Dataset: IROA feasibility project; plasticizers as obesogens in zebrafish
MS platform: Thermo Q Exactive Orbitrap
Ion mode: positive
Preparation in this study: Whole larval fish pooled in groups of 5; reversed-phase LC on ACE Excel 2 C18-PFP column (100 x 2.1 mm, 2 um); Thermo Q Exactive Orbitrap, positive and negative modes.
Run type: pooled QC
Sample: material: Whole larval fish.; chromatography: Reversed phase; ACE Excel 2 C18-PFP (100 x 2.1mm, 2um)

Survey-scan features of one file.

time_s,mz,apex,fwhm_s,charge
71,128.525,5.2e5,5,-
71,98.984,4.7e5,14,-
71,225.035,2.6e5,5,-
71,176.030,2.0e5,6,1
71,85.510,1.7e5,6,-
71,83.007,1.7e5,5,-
71,265.023,9.1e5,5,1
71,315.018,8.2e5,4,1
71,205.029,8.1e5,5,1
71,98.512,7.2e5,5,-
71,216.017,2.3e5,7,-
71,227.011,1.7e5,6,-
72,152.068,4.8e5,3,1
72,185.985,4.2e5,5,-
72,199.082,2.0e5,9,-
72,133.061,2.1e5,3,-
72,135.003,1.2e6,5,1
72,262.129,2.8e5,2,1
72,111.029,2.5e5,5,-
72,150.977,2.3e5,5,-
72,130.020,1.6e5,5,-
72,139.531,1.3e6,5,-
72,128.986,7.7e5,6,-
72,165.007,5.1e5,6,-
72,219.097,4.9e5,2,1
72,212.102,1.6e5,2,-
72,122.537,1.6e5,5,-
73,191.048,9.0e5,2,1
73,110.975,5.4e5,6,1
73,170.012,1.0e6,6,-
73,188.022,9.2e5,6,-
73,106.023,7.8e5,7,-
73,175.107,3.8e5,2,1
73,132.102,2.4e5,2,-
73,120.020,1.9e5,5,-
73,152.002,7.3e5,6,-
73,115.530,3.7e5,6,-
73,242.998,2.0e5,6,1
73,104.022,1.8e5,6,-
73,112.526,2.9e5,6,-
73,141.066,9.1e5,2,1
73,171.076,5.1e5,3,1
74,157.097,1.1e6,3,1
74,189.123,1.4e6,3,1
74,157.017,4.2e5,2,2
74,170.976,1.6e5,3,-
75,121.006,3.1e5,2,-
75,141.519,2.2e5,2,-
75,95.016,8.5e5,2,-
75,117.017,5.8e5,2,-
75,105.509,4.2e5,2,-
75,132.514,2.1e5,2,-
75,189.087,7.4e5,3,1
75,84.081,3.0e5,3,1
75,157.047,2.1e5,3,-
76,211.069,2.0e5,3,-
76,152.068,3.6e5,3,1
76,82.537,1.7e5,22,-
76,184.057,6.4e5,2,1
77,127.034,4.7e5,2,-
77,115.526,1.9e5,3,-
77,259.092,1.9e5,3,1
77,102.055,7.8e5,3,1
77,124.037,1.6e5,2,-
77,219.133,2.2e5,3,1
77,231.083,1.8e5,6,1
77,148.060,1.6e5,3,-
78,227.086,1.6e5,2,-
79,167.012,2.8e5,50,-
79,110.060,3.6e5,4,1
80,247.092,6.7e5,3,1
80,172.541,3.1e5,3,-
80,117.055,2.7e5,4,1
80,116.528,1.4e5,3,-
80,151.035,1.4e5,32,-
80,157.047,1.9e5,4,-
80,92.522,1.5e5,31,-
81,113.034,1.1e6,3,1
81,269.075,4.9e5,4,1
81,162.998,2.9e5,31,-
82,83.060,1.3e6,4,1
82,172.041,9.3e5,3,1
82,166.053,2.2e5,6,-
83,160.026,1.4e5,3,-
83,171.534,9.0e5,3,1
83,155.045,1.3e5,3,1
84,229.118,7.2e5,4,1
84,209.055,3.0e5,3,1
85,131.045,3.6e5,3,1
85,88.076,1.4e5,65,-
86,134.081,5.7e5,3,-
86,129.052,4.3e5,3,1
86,176.128,2.8e5,4,1
89,135.084,2.7e5,4,-
89,187.071,4.5e5,3,1
89,123.518,3.6e5,3,-
89,171.026,2.7e5,3,1
90,178.086,2.7e5,4,1
90,100.039,2.6e5,4,1
91,348.069,1.4e5,4,1
92,130.098,3.0e5,3,1
93,114.055,1.5e5,5,1
94,217.129,2.4e5,3,-
94,180.099,1.6e5,5,1
94,169.061,5.0e5,3,1
94,124.063,3.6e5,3,1
94,102.034,8.2e5,28,1
94,70.013,5.4e5,33,-
94,81.521,5.0e5,30,-
94,153.016,3.6e5,4,1
94,85.028,3.5e5,4,1
94,126.021,1.7e5,4,-
94,109.521,1.5e5,4,-
95,123.518,4.5e5,4,-
95,135.026,3.1e5,4,-
95,112.039,2.3e5,3,1
95,148.060,1.8e5,4,1
95,114.512,1.3e5,4,-
95,146.092,1.3e6,3,1
95,176.001,1.4e5,3,-
97,167.092,1.5e5,3,-
97,162.058,1.6e5,3,-
98,269.123,3.1e5,3,1
98,83.022,2.5e5,28,-
98,155.081,1.4e5,3,1
99,193.097,1.9e5,3,1
100,130.602,1.5e5,3,-
101,103.050,1.4e5,5,-
101,162.076,6.8e5,4,1
101,172.040,2.6e5,4,-
101,120.065,1.5e5,4,-
102,150.058,6.3e5,4,1
102,140.068,9.2e5,29,-
102,87.044,6.3e5,3,1
102,105.055,1.5e5,3,-
102,113.031,1.4e5,3,-
102,144.541,2.4e5,2,-
102,143.118,1.4e5,7,-
103,439.177,1.7e5,2,1
103,153.547,5.7e5,3,2
103,97.029,1.9e5,4,-
103,145.049,3.4e5,3,1
103,85.028,1.9e5,4,-
103,127.039,1.8e5,3,-
103,197.554,1.5e5,2,-
104,146.042,2.1e5,2,-
104,135.036,1.8e5,3,-
104,109.029,5.9e5,3,-
104,226.128,5.7e5,4,-
104,111.531,4.7e5,3,-
104,100.023,4.7e5,3,-
104,229.974,3.0e5,3,-
104,169.536,2.3e5,2,-
104,114.021,2.2e5,3,-
104,125.528,1.7e5,3,-
104,227.997,1.3e5,3,-
104,178.542,6.7e5,2,2
104,123.026,5.2e5,3,-
104,190.082,3.6e5,5,1
104,232.012,3.0e5,4,1
104,338.144,1.5e5,2,-
104,143.539,7.6e5,3,-
104,120.536,5.7e5,3,-
104,281.073,4.9e5,3,-
104,132.031,3.3e5,3,-
104,214.002,2.9e5,3,1
104,131.047,2.4e5,4,-
104,189.123,7.0e5,3,1
104,208.063,1.9e5,3,-
105,84.044,9.7e5,4,1
105,230.045,2.0e5,3,-
105,382.029,2.2e5,2,1
105,298.077,1.1e6,3,1
105,504.051,3.5e5,3,1
106,252.530,2.3e5,3,2
106,83.060,1.3e6,6,-
106,359.045,1.8e5,3,-
106,191.017,1.3e6,3,1
106,170.032,1.3e6,4,-
107,375.010,5.4e5,3,1
107,197.014,4.4e5,3,2
107,543.036,4.1e5,3,1
107,272.023,3.0e5,3,2
107,208.523,2.2e5,4,-
107,390.983,2.0e5,3,1
107,217.527,1.9e5,3,2
107,204.098,1.6e5,3,-
107,440.052,1.4e5,2,2
107,266.983,1.4e5,5,-
107,252.988,7.5e5,5,-
107,142.025,4.5e5,4,-
107,188.128,3.3e5,4,-
107,356.037,2.8e5,3,2
107,294.013,2.1e5,4,-
107,168.028,3.1e5,4,-
107,206.020,1.6e5,3,-
107,268.960,1.6e5,4,-
107,270.998,6.3e5,5,-
108,162.024,2.1e5,5,-
108,169.097,1.6e5,1,-
